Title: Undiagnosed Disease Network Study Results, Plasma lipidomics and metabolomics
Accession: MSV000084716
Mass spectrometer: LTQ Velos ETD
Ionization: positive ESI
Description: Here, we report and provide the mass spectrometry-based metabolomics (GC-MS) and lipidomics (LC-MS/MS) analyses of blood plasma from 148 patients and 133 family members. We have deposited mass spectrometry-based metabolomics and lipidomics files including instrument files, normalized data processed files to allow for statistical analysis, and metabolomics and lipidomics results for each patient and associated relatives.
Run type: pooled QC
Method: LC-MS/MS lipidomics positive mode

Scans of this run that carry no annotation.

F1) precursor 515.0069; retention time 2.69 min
Big peaks (> 30 %): m/z 186.9954, 268.9984, 104.9921

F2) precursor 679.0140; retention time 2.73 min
Big peaks (> 30 %): m/z 268.9984, 186.9954
Mid-size peaks (10–30 %): m/z 104.9920

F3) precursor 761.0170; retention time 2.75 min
Big peaks (> 30 %): m/z 596.9764, 679.0859
Mid-size peaks (10–30 %): m/z 515.0092
Small peaks (≤ 10 %): m/z 678.2457, 433.0646

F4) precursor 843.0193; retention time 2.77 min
Big peaks (> 30 %): m/z 679.0471, 761.0757, 515.1402
Mid-size peaks (10–30 %): m/z 678.0156, 597.2138
Small peaks (≤ 10 %): m/z 783.4169, 514.4810, 802.5801, 782.4612, 643.5323, 825.5980, 511.2960, 467.7114, 799.3075, 811.5216, 755.5591, 433.2069

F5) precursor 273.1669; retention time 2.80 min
Big peaks (> 30 %): m/z 255.2621, 132.9978
Mid-size peaks (10–30 %): m/z 191.0417, 256.2757
Small peaks (≤ 10 %): m/z 213.0300, 215.2223, 128.0183, 241.0659, 231.1356, 237.2653, 133.9921, 198.1796, 169.0150, 86.1141, 150.0169, 245.2418, 187.0029, 229.1237, 171.2165, 205.1682, 143.1736

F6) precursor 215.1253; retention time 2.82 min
Big peaks (> 30 %): m/z 215.1254, 214.1416
Mid-size peaks (10–30 %): m/z 214.0897
Small peaks (≤ 10 %): m/z 215.0808, 215.0967, 215.1860, 215.1694, 215.0334, 215.0538, 215.2158, 215.0190, 215.1953, 214.2156

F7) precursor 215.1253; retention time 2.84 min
Big peaks (> 30 %): m/z 197.0792, 155.0839, 169.0757, 187.1857
Mid-size peaks (10–30 %): m/z 159.1140, 119.0129, 179.0769, 198.2008, 137.0749, 157.1519
Small peaks (≤ 10 %): m/z 158.1597, 172.1080, 143.0906, 165.0965, 141.0215, 132.9365, 151.0330, 109.0220, 111.0358, 135.0271, 126.9376, 145.0895

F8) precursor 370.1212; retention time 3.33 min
Big peaks (> 30 %): m/z 322.2123, 353.3624, 352.1888, 338.2184
Mid-size peaks (10–30 %): m/z 243.2017, 293.9866, 289.1779, 233.2831, 135.0963, 161.2076, 312.2729, 156.0747, 175.1342, 323.3784, 147.0034, 324.2250, 335.3021
Small peaks (≤ 10 %): m/z 334.3914, 295.2148, 215.2449, 244.2745, 325.2572, 163.1615, 204.2009, 309.3094, 150.0363, 245.1996, 219.2749, 217.2749, 339.1975, 311.2599, 282.2560, 109.0816, 258.3097, 157.1115, 326.2381

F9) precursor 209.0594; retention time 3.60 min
Big peaks (> 30 %): m/z 191.0769
Mid-size peaks (10–30 %): m/z 167.0756, 163.0378, 149.0948, 151.0284
Small peaks (≤ 10 %): m/z 121.0998, 181.1735, 190.1434, 135.0538, 133.0319, 147.1598, 173.1006, 112.9911, 177.1127, 152.1339

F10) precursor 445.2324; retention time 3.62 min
Big peaks (> 30 %): m/z 271.2056
Mid-size peaks (10–30 %): m/z 253.1955, 313.1626
Small peaks (≤ 10 %): m/z 181.0841, 427.3163, 197.0785, 255.1213, 341.0179, 183.0628, 281.0870, 165.0918, 318.2045, 258.8930, 215.0668

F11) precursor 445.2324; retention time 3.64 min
Big peaks (> 30 %): m/z 271.1406, 427.2081, 428.2301
Mid-size peaks (10–30 %): m/z 399.2404, 429.1078, 409.2334, 385.1300, 436.9241
Small peaks (≤ 10 %): m/z 253.1877, 401.1342, 313.1414, 387.0964, 285.1238, 410.3339, 301.1285, 343.0764, 341.1065, 139.0797, 211.0734, 368.1789, 413.3448, 369.3086, 255.0931, 267.1768, 225.0736, 122.9997, 325.1785, 403.0613, 357.1909, 363.1497, 299.2217, 400.3885, 281.1958, 339.0661, 347.1275, 315.0237

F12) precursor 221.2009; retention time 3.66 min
Big peaks (> 30 %): m/z 203.1526
Mid-size peaks (10–30 %): m/z 175.1168, 161.1645
Small peaks (≤ 10 %): m/z 113.0911, 179.1949, 189.1148, 109.0332, 163.0287, 147.0962, 165.1082, 97.0888, 149.0270, 151.1026, 83.0610, 133.0620, 179.8177, 111.0482
